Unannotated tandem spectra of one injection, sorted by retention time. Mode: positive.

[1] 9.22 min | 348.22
#1 124.143,77
#2 202.019,35
#3 248.063,41
#4 260.319,68
#5 270.335,53
#6 286.141,72
#7 288.160,246
#8 290.142,37
#9 298.044,166
#10 302.196,277
#11 303.026,67
#12 304.198,131
#13 305.112,70
#14 312.164,109
#15 312.997,55
#16 316.218,404
#17 317.192,39
#18 329.128,51
#19 330.087,999
#20 331.151,295
#21 339.148,63
#22 339.917,41

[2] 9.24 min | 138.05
#1 69.030,126
#2 94.977,57
#3 95.982,999
#4 96.981,112
#5 108.007,67
#6 110.017,240
#7 111.018,133
#8 119.963,314
#9 120.923,116

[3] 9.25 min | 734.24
#1 481.977,48
#2 609.183,48
#3 619.619,57
#4 634.061,46
#5 655.046,75
#6 661.919,60
#7 670.211,106
#8 672.218,56
#9 687.349,45
#10 689.134,47
#11 690.277,284
#12 698.200,222
#13 699.237,168
#14 701.601,97
#15 702.913,67
#16 704.508,46
#17 708.027,55
#18 712.635,62
#19 715.185,308
#20 716.208,999
#21 717.119,128
#22 724.798,91

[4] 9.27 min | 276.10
#1 174.194,47
#2 189.174,66
#3 192.146,74
#4 202.163,38
#5 203.107,40
#6 206.090,54
#7 214.217,43
#8 216.146,118
#9 217.105,80
#10 229.177,40
#11 230.213,193
#12 231.111,63
#13 232.152,205
#14 233.084,59
#15 234.084,68
#16 244.115,50
#17 245.087,54
#18 247.181,40
#19 248.024,82
#20 257.085,106
#21 258.090,999
#22 259.062,177

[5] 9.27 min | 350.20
#1 176.128,40
#2 178.110,90
#3 220.130,863
#4 221.087,149
#5 274.111,121
#6 276.229,36
#7 286.085,35
#8 287.163,42
#9 288.192,79
#10 290.331,46
#11 304.164,101
#12 305.193,59
#13 306.217,346
#14 307.231,74
#15 314.184,105
#16 317.202,37
#17 318.101,81
#18 322.173,38
#19 331.217,53
#20 332.101,999
#21 333.116,201

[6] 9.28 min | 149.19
#1 65.027,61
#2 84.985,305
#3 86.974,67
#4 92.922,124
#5 97.048,191
#6 104.020,161
#7 106.092,132
#8 107.027,248
#9 108.021,741
#10 121.111,999
#11 129.160,152
#12 131.076,621
#13 133.047,87
#14 133.963,43

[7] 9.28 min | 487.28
#1 399.247,41
#2 405.185,40
#3 407.182,44
#4 423.047,52
#5 424.353,36
#6 425.122,67
#7 426.162,57
#8 428.150,50
#9 441.143,142
#10 442.245,112
#11 443.154,182
#12 444.307,87
#13 450.711,91
#14 451.246,127
#15 451.768,39
#16 452.355,44
#17 455.316,34
#18 468.177,69
#19 469.079,999
#20 470.301,321
#21 477.578,54
#22 478.552,54

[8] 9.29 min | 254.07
#1 87.941,116
#2 101.968,162
#3 129.884,158
#4 148.048,241
#5 162.022,88
#6 170.076,63
#7 179.028,58
#8 180.089,203
#9 184.153,48
#10 194.113,79
#11 206.956,79
#12 208.204,179
#13 209.113,463
#14 210.054,96
#15 218.082,138
#16 219.115,49
#17 222.219,58
#18 225.280,56
#19 225.961,56
#20 235.107,397
#21 236.052,999
#22 237.022,225

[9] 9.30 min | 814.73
#1 323.807,46
#2 582.214,59
#3 634.470,76
#4 635.479,45
#5 654.347,45
#6 715.621,99
#7 728.194,57
#8 750.058,72
#9 752.196,71
#10 755.356,110
#11 760.932,62
#12 768.034,42
#13 770.219,227
#14 774.068,144
#15 775.082,104
#16 777.971,161
#17 778.780,159
#18 789.045,96
#19 792.748,79
#20 796.216,999
#21 797.171,226
#22 805.356,122

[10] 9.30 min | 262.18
#1 174.035,34
#2 192.184,60
#3 202.080,55
#4 203.058,36
#5 206.223,64
#6 216.067,109
#7 218.118,113
#8 219.192,46
#9 220.076,105
#10 234.179,31
#11 244.081,999
#12 245.044,105
#13 247.137,34

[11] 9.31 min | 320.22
#1 176.137,34
#2 221.042,34
#3 258.173,66
#4 260.122,72
#5 274.222,139
#6 275.108,48
#7 276.123,111
#8 277.954,30
#9 284.097,71
#10 285.176,35
#11 289.946,37
#12 292.104,42
#13 302.095,999
#14 303.074,166
#15 311.277,45

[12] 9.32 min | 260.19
#1 84.973,46
#2 110.979,85
#3 156.040,999
#4 186.086,63
#5 188.048,88
#6 201.055,88
#7 203.084,40
#8 204.025,42
#9 214.100,152
#10 215.137,75
#11 215.982,133
#12 217.217,36
#13 218.072,484
#14 224.135,50
#15 228.170,45
#16 230.073,40
#17 232.121,80
#18 239.101,45
#19 241.082,35
#20 242.083,827
#21 243.116,285
#22 245.063,64

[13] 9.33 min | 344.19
#1 148.038,999
#2 243.050,134
#3 298.198,51
#4 300.131,55
#5 326.073,446
#6 327.086,129

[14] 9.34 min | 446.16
#1 271.893,37
#2 340.080,33
#3 346.220,35
#4 366.255,40
#5 382.169,32
#6 383.196,60
#7 384.303,70
#8 385.145,58
#9 386.141,41
#10 387.256,31
#11 399.196,47
#12 400.268,147
#13 401.288,172
#14 402.198,238
#15 403.076,50
#16 410.126,133
#17 411.141,125
#18 414.142,64
#19 417.121,33
#20 427.233,397
#21 428.106,999
#22 429.065,392

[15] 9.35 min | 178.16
#1 104.890,969
#2 119.142,68
#3 136.102,54
#4 137.081,44
#5 149.095,82
#6 150.010,140
#7 150.906,38
#8 160.054,170
#9 161.049,999

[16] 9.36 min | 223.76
#1 128.023,89
#2 130.086,122
#3 148.133,56
#4 148.929,133
#5 163.109,92
#6 163.962,65
#7 165.037,68
#8 166.996,43
#9 176.936,144
#10 178.138,68
#11 179.096,65
#12 180.066,80
#13 180.928,59
#14 181.888,43
#15 182.888,34
#16 194.131,41
#17 194.988,70
#18 195.829,42
#19 205.008,662
#20 206.033,999
#21 207.011,103

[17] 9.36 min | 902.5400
#1 520.068,38
#2 548.490,44
#3 617.303,46
#4 632.772,39
#5 665.925,44
#6 671.213,59
#7 676.392,54
#8 679.862,49
#9 772.212,45
#10 802.108,43
#11 814.285,42
#12 829.986,55
#13 840.396,117
#14 847.787,50
#15 856.043,87
#16 858.167,165
#17 866.176,101
#18 871.044,77
#19 879.801,116
#20 884.104,999
#21 885.120,219
#22 893.447,61

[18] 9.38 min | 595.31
#1 493.143,37
#2 503.448,30
#3 507.263,32
#4 531.123,35
#5 532.386,45
#6 533.255,86
#7 534.200,34
#8 536.393,50
#9 549.104,50
#10 550.305,64
#11 551.314,186
#12 552.198,63
#13 559.068,135
#14 560.083,32
#15 563.056,73
#16 564.831,39
#17 576.406,240
#18 577.249,949
#19 578.171,999
#20 585.862,94
#21 586.912,48

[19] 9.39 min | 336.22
#1 262.162,43
#2 272.127,39
#3 274.173,44
#4 276.248,42
#5 281.940,40
#6 290.248,169
#7 292.249,102
#8 293.091,42
#9 300.372,159
#10 308.061,36
#11 318.141,999
#12 319.128,151

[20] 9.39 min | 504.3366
#1 176.866,32
#2 442.263,44
#3 458.105,42
#4 459.185,999
#5 460.162,101
#6 461.189,42
#7 468.116,73
#8 469.018,73
#9 486.240,522
#10 487.136,221
#11 495.353,32

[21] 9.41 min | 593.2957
#1 217.153,309
#2 218.119,267
#3 276.133,237
#4 277.032,69
#5 398.270,396
#6 399.215,43
#7 472.152,159
#8 520.815,43
#9 521.337,47
#10 531.196,164
#11 532.221,92
#12 539.239,62
#13 547.310,47
#14 548.197,83
#15 549.262,207
#16 550.252,43
#17 557.283,159
#18 558.147,62
#19 562.192,55
#20 574.747,533
#21 575.326,999
#22 576.261,431

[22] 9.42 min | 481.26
#1 362.926,30
#2 417.013,45
#3 418.291,52
#4 419.109,85
#5 420.132,51
#6 434.304,88
#7 435.172,55
#8 436.202,104
#9 437.222,112
#10 438.073,49
#11 443.808,33
#12 444.313,84
#13 445.045,168
#14 446.210,43
#15 449.091,74
#16 462.253,510
#17 463.136,999
#18 464.141,302
#19 472.036,65

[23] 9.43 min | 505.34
#1 325.160,34
#2 397.304,56
#3 407.291,32
#4 415.900,40
#5 417.197,61
#6 425.259,33
#7 443.283,61
#8 445.269,43
#9 455.237,39
#10 459.144,432
#11 460.120,900
#12 461.085,167
#13 462.443,60
#14 469.063,204
#15 470.049,95
#16 472.962,73
#17 474.065,39
#18 475.359,49
#19 487.077,999
#20 488.160,439
#21 496.051,93
#22 496.863,36

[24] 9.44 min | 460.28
#1 133.042,75
#2 177.077,160
#3 265.071,82
#4 309.133,82
#5 330.088,48
#6 371.201,116
#7 397.196,47
#8 398.186,83
#9 399.206,101
#10 400.263,58
#11 401.173,46
#12 414.270,86
#13 415.252,187
#14 416.220,169
#15 417.319,56
#16 424.114,123
#17 425.148,125
#18 428.172,62
#19 432.269,45
#20 441.250,186
#21 442.218,999
#22 443.105,464

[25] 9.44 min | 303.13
#1 187.059,54
#2 198.997,115
#3 200.044,125
#4 215.150,59
#5 239.138,64
#6 241.094,67
#7 242.115,52
#8 243.107,163
#9 244.040,584
#10 245.179,116
#11 256.184,103
#12 257.156,117
#13 258.075,139
#14 259.168,160
#15 260.122,50
#16 261.178,60
#17 267.181,77
#18 274.204,61
#19 275.074,59
#20 284.194,345
#21 285.080,999
#22 286.082,137

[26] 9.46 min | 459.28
#1 133.104,102
#2 177.072,95
#3 264.982,67
#4 353.178,40
#5 371.129,111
#6 386.184,53
#7 397.208,115
#8 399.117,49
#9 400.139,43
#10 413.126,127
#11 414.198,117
#12 415.160,263
#13 416.102,48
#14 423.033,130
#15 424.108,81
#16 427.120,86
#17 436.351,40
#18 440.279,150
#19 441.159,999
#20 442.301,425
#21 449.655,85
#22 450.424,78

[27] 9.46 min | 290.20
#1 134.943,37
#2 147.082,32
#3 199.104,42
#4 202.030,42
#5 216.117,100
#6 217.996,54
#7 230.004,65
#8 234.093,40
#9 235.027,42
#10 244.057,231
#11 245.147,47
#12 246.027,227
#13 247.097,46
#14 248.073,43
#15 254.151,71
#16 258.062,360
#17 259.094,33
#18 262.096,93
#19 271.073,128
#20 272.091,999
#21 273.087,158
#22 275.232,38

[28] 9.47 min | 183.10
#1 92.990,39
#2 95.088,33
#3 99.972,133
#4 101.120,67
#5 123.038,183
#6 125.040,32
#7 137.067,64
#8 141.017,47
#9 141.883,186
#10 147.099,34
#11 152.998,943
#12 154.957,34
#13 164.943,999
#14 165.987,39

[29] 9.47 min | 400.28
#1 171.995,108
#2 183.199,46
#3 201.130,44
#4 229.003,197
#5 242.227,58
#6 260.218,280
#7 336.171,41
#8 337.352,41
#9 338.159,49
#10 340.104,64
#11 341.200,44
#12 354.146,140
#13 355.219,97
#14 356.089,159
#15 357.112,57
#16 364.061,100
#17 365.099,63
#18 368.168,33
#19 372.272,50
#20 382.174,999
#21 383.016,333
#22 390.947,34

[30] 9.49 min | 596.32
#1 459.065,31
#2 498.160,33
#3 513.938,34
#4 516.382,59
#5 524.161,49
#6 532.363,76
#7 533.252,33
#8 534.214,84
#9 535.313,36
#10 536.408,43
#11 537.278,32
#12 550.139,48
#13 551.152,78
#14 552.158,174
#15 553.196,81
#16 560.149,153
#17 561.330,36
#18 577.375,67
#19 578.200,999
#20 579.255,635
#21 586.513,31
#22 587.431,103

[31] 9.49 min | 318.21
#1 157.957,41
#2 172.088,87
#3 212.966,32
#4 214.117,739
#5 244.192,39
#6 256.004,64
#7 258.143,91
#8 259.041,46
#9 260.229,52
#10 272.156,192
#11 273.041,35
#12 274.188,211
#13 282.122,84
#14 283.176,73
#15 286.169,37
#16 290.194,106
#17 300.165,999
#18 301.093,156

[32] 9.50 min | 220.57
#1 98.958,34
#2 148.145,50
#3 149.172,36
#4 150.095,53
#5 160.016,41
#6 160.993,42
#7 163.125,74
#8 164.013,51
#9 174.073,101
#10 175.128,65
#11 176.051,66
#12 177.088,108
#13 178.106,66
#14 179.037,84
#15 191.062,72
#16 192.079,180
#17 192.999,256
#18 202.035,999
#19 203.016,879
#20 204.198,102

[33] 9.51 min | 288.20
#1 134.013,59
#2 155.052,41
#3 172.063,69
#4 174.134,64
#5 198.116,55
#6 200.082,251
#7 214.104,76
#8 228.130,45
#9 242.177,477
#10 243.163,65
#11 244.238,50
#12 246.182,67
#13 252.082,42
#14 260.157,36
#15 270.143,999
#16 271.139,137
#17 288.199,859

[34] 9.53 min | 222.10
#1 87.942,203
#2 97.937,53
#3 101.966,56
#4 116.023,130
#5 129.952,182
#6 144.108,50
#7 148.014,769
#8 149.074,35
#9 162.055,45
#10 164.009,76
#11 166.029,44
#12 176.101,73
#13 177.964,80
#14 179.937,95
#15 187.024,30
#16 193.145,78
#17 194.059,76
#18 203.114,91
#19 204.033,999
#20 204.923,64

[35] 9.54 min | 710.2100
#1 201.239,35
#2 377.040,38
#3 609.151,32
#4 638.236,42
#5 646.311,96
#6 648.391,99
#7 656.281,93
#8 657.051,46
#9 665.450,67
#10 666.358,220
#11 673.375,65
#12 674.294,164
#13 675.140,92
#14 678.238,92
#15 684.719,32
#16 691.430,356
#17 692.113,999
#18 692.897,280

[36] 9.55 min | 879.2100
#1 434.423,106
#2 445.057,101
#3 663.273,180
#4 734.592,99
#5 736.905,175
#6 746.340,179
#7 775.091,155
#8 790.359,161
#9 797.358,164
#10 808.176,150
#11 817.354,259
#12 818.481,111
#13 834.432,125
#14 835.238,172
#15 839.012,98
#16 842.308,332
#17 843.246,390
#18 846.478,224
#19 848.462,219
#20 852.383,133
#21 860.322,945
#22 861.321,999

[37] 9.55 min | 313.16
#1 148.057,66
#2 149.050,103
#3 166.049,248
#4 264.266,37
#5 267.198,44
#6 269.122,46
#7 295.102,346
#8 296.149,999

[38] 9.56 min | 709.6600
#1 476.334,53
#2 573.105,46
#3 614.244,45
#4 629.129,128
#5 638.019,48
#6 645.128,47
#7 646.322,43
#8 648.327,94
#9 649.043,44
#10 655.181,49
#11 659.314,75
#12 660.344,76
#13 662.945,52
#14 665.262,127
#15 666.251,277
#16 673.216,165
#17 674.073,110
#18 691.146,999
#19 692.232,653
#20 698.092,65
#21 700.154,104
#22 701.054,95

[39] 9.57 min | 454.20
#1 176.162,54
#2 178.124,58
#3 220.143,132
#4 248.140,47
#5 262.110,44
#6 263.077,88
#7 276.181,63
#8 334.254,130
#9 374.272,51
#10 392.191,999
#11 393.075,210
#12 400.185,48
#13 408.191,60
#14 409.172,77
#15 410.162,447
#16 411.138,110
#17 418.171,228
#18 419.111,96
#19 435.187,250
#20 436.163,706
#21 437.118,215
#22 444.855,43

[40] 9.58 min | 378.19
#1 316.203,38
#2 318.145,34
#3 332.177,90
#4 333.173,52
#5 334.237,65
#6 342.128,49
#7 359.102,163
#8 360.223,999
#9 361.079,227

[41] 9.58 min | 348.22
#1 206.219,30
#2 216.175,40
#3 220.049,45
#4 262.199,33
#5 275.197,37
#6 284.203,40
#7 286.235,96
#8 287.096,45
#9 288.143,74
#10 289.131,37
#11 290.226,34
#12 292.162,31
#13 302.111,194
#14 303.192,79
#15 304.171,266
#16 305.185,70
#17 312.145,153
#18 313.081,54
#19 320.201,70
#20 330.129,999
#21 331.107,286
#22 338.789,48

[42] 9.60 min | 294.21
#1 119.022,51
#2 157.112,41
#3 179.174,46
#4 185.071,44
#5 187.199,39
#6 199.202,111
#7 203.017,57
#8 213.123,182
#9 217.068,104
#10 223.122,39
#11 231.084,174
#12 234.144,41
#13 241.081,213
#14 247.126,44
#15 248.130,96
#16 249.143,128
#17 250.055,44
#18 252.086,120
#19 258.167,572
#20 259.132,999
#21 276.170,525
#22 277.120,183

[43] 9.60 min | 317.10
#1 212.970,999
#2 227.023,82
#3 239.149,50
#4 267.037,147
#5 271.027,66
#6 273.125,52
#7 281.050,34
#8 285.099,50
#9 289.224,30
#10 299.104,464
#11 300.111,35
#12 308.348,39

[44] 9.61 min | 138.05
#1 68.956,35
#2 71.906,41
#3 82.022,85
#4 83.956,50
#5 95.899,685
#6 96.986,335
#7 109.005,59
#8 109.843,203
#9 110.994,51
#10 119.941,999
#11 121.057,274

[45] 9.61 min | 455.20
#1 178.090,84
#2 220.100,363
#3 248.246,79
#4 262.158,137
#5 263.174,197
#6 276.243,93
#7 334.158,250
#8 335.275,71
#9 348.127,68
#10 356.182,58
#11 392.178,999
#12 393.160,439
#13 394.152,628
#14 400.238,88
#15 410.212,537
#16 411.119,192
#17 412.242,242
#18 418.234,223
#19 419.226,134
#20 436.323,367
#21 437.164,441
#22 438.240,233

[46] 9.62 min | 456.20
#1 220.143,192
#2 221.279,74
#3 248.210,76
#4 262.999,97
#5 276.223,81
#6 334.219,156
#7 335.220,82
#8 350.254,66
#9 392.314,79
#10 393.180,397
#11 394.193,999
#12 395.194,263
#13 410.130,82
#14 411.287,275
#15 412.230,515
#16 418.290,124
#17 419.243,149
#18 420.133,148
#19 420.937,99
#20 437.195,407
#21 438.182,999
#22 439.060,327

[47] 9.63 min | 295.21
#1 119.034,58
#2 179.026,89
#3 199.024,79
#4 213.183,68
#5 214.180,89
#6 217.126,94
#7 231.135,139
#8 232.164,79
#9 235.082,76
#10 241.033,115
#11 242.138,121
#12 248.115,59
#13 249.126,187
#14 250.168,128
#15 251.062,60
#16 253.010,94
#17 258.131,293
#18 259.173,774
#19 260.101,516
#20 276.312,106
#21 277.086,999
#22 278.065,245

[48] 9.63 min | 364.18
#1 178.102,38
#2 231.201,94
#3 281.060,93
#4 290.170,45
#5 300.170,42
#6 302.248,91
#7 303.138,38
#8 304.132,75
#9 317.287,36
#10 318.235,173
#11 319.267,70
#12 320.163,179
#13 321.173,147
#14 326.118,56
#15 328.153,77
#16 329.102,53
#17 332.224,83
#18 336.195,66
#19 345.246,172
#20 346.163,999
#21 347.158,216

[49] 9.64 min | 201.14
#1 113.983,60
#2 145.045,385
#3 146.037,84
#4 155.117,168
#5 156.116,42
#6 158.987,513
#7 160.004,321
#8 165.122,37
#9 169.188,34
#10 169.830,37
#11 172.079,63
#12 173.116,224
#13 174.007,34
#14 181.954,31
#15 183.091,999
#16 184.040,101
#17 185.112,55
#18 186.127,243

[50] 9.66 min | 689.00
#1 557.231,41
#2 608.444,31
#3 609.199,42
#4 626.211,53
#5 627.216,79
#6 628.162,37
#7 635.312,84
#8 639.108,52
#9 644.287,204
#10 645.261,220
#11 652.182,118
#12 653.112,201
#13 656.018,59
#14 657.400,37
#15 660.920,46
#16 666.887,57
#17 670.211,999
#18 671.180,836
#19 672.347,80
#20 679.470,112

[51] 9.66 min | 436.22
#1 126.026,122
#2 169.994,216
#3 319.217,33
#4 338.227,48
#5 356.254,41
#6 363.085,539
#7 372.279,45
#8 374.277,76
#9 375.164,77
#10 376.241,44
#11 377.154,55
#12 390.196,89
#13 391.279,76
#14 392.101,154
#15 393.033,43
#16 400.091,128
#17 401.127,65
#18 404.280,74
#19 408.396,64
#20 417.232,162
#21 418.153,999
#22 419.140,226

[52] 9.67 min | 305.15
#1 205.081,999
#2 206.069,60
#3 244.167,43
#4 245.119,160
#5 246.059,39
#6 258.221,50
#7 259.109,183
#8 260.258,72
#9 261.212,90
#10 269.116,53
#11 275.171,234
#12 276.240,41
#13 276.982,32
#14 286.178,194
#15 287.090,695
#16 288.075,92
#17 295.990,44

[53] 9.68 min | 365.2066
#1 147.181,97
#2 187.123,112
#3 231.063,335
#4 281.126,496
#5 282.130,72
#6 287.156,40
#7 301.212,39
#8 302.102,75
#9 303.188,107
#10 304.232,90
#11 306.290,48
#12 319.149,170
#13 320.201,161
#14 321.183,675
#15 322.241,81
#16 329.103,217
#17 333.083,58
#18 334.784,37
#19 337.098,97
#20 346.211,298
#21 347.144,999
#22 348.093,836

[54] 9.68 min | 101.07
#1 58.903,371
#2 59.989,999
#3 73.954,38
#4 83.067,165
#5 83.972,89

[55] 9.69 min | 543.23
#1 452.429,31
#2 455.216,32
#3 456.386,32
#4 463.299,45
#5 471.081,50
#6 480.687,35
#7 481.349,39
#8 484.108,49
#9 488.970,43
#10 496.822,63
#11 498.079,91
#12 499.222,94
#13 500.306,58
#14 506.458,52
#15 507.195,127
#16 508.023,103
#17 524.299,296
#18 525.189,999
#19 526.173,256
#20 527.317,33
#21 533.627,44
#22 534.310,72

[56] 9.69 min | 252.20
#1 165.998,33
#2 192.037,69
#3 206.047,137
#4 206.972,32
#5 208.158,43
#6 210.121,77
#7 215.987,57
#8 220.202,58
#9 224.114,50
#10 234.073,999
#11 235.029,99

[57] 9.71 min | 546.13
#1 500.066,52
#2 501.139,48
#3 502.175,40
#4 510.144,95
#5 527.074,109
#6 528.059,999
#7 529.076,112

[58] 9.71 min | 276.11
#1 164.034,32
#2 176.182,38
#3 188.161,47
#4 202.058,48
#5 203.093,40
#6 213.078,34
#7 216.249,73
#8 218.159,45
#9 220.111,51
#10 230.118,302
#11 231.079,73
#12 232.060,135
#13 233.081,49
#14 234.014,82
#15 240.160,63
#16 244.125,36
#17 245.263,42
#18 246.240,75
#19 248.159,72
#20 257.166,101
#21 258.054,999
#22 259.048,149

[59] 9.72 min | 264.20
#1 133.119,46
#2 139.077,74
#3 159.005,48
#4 164.088,64
#5 172.977,52
#6 175.124,41
#7 176.210,39
#8 177.086,82
#9 178.086,42
#10 187.075,210
#11 191.221,52
#12 201.163,67
#13 208.138,93
#14 218.068,211
#15 219.221,87
#16 220.102,102
#17 229.260,54
#18 232.145,66
#19 235.110,40
#20 236.135,140
#21 246.049,999
#22 247.048,310

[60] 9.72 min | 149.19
#1 72.976,147
#2 77.050,39
#3 79.110,367
#4 92.918,106
#5 105.035,346
#6 106.116,127
#7 108.129,86
#8 111.117,65
#9 115.111,64
#10 120.885,999
#11 134.027,88

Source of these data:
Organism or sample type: Ircinia campana
Instrument: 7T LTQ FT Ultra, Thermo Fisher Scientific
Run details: material: seawater dissolved organic matter extract; setting: near-shore hard bottom reef; treatment: exhalent seawater; method: reverse phase LC, positive ESI, FT-ICR
Data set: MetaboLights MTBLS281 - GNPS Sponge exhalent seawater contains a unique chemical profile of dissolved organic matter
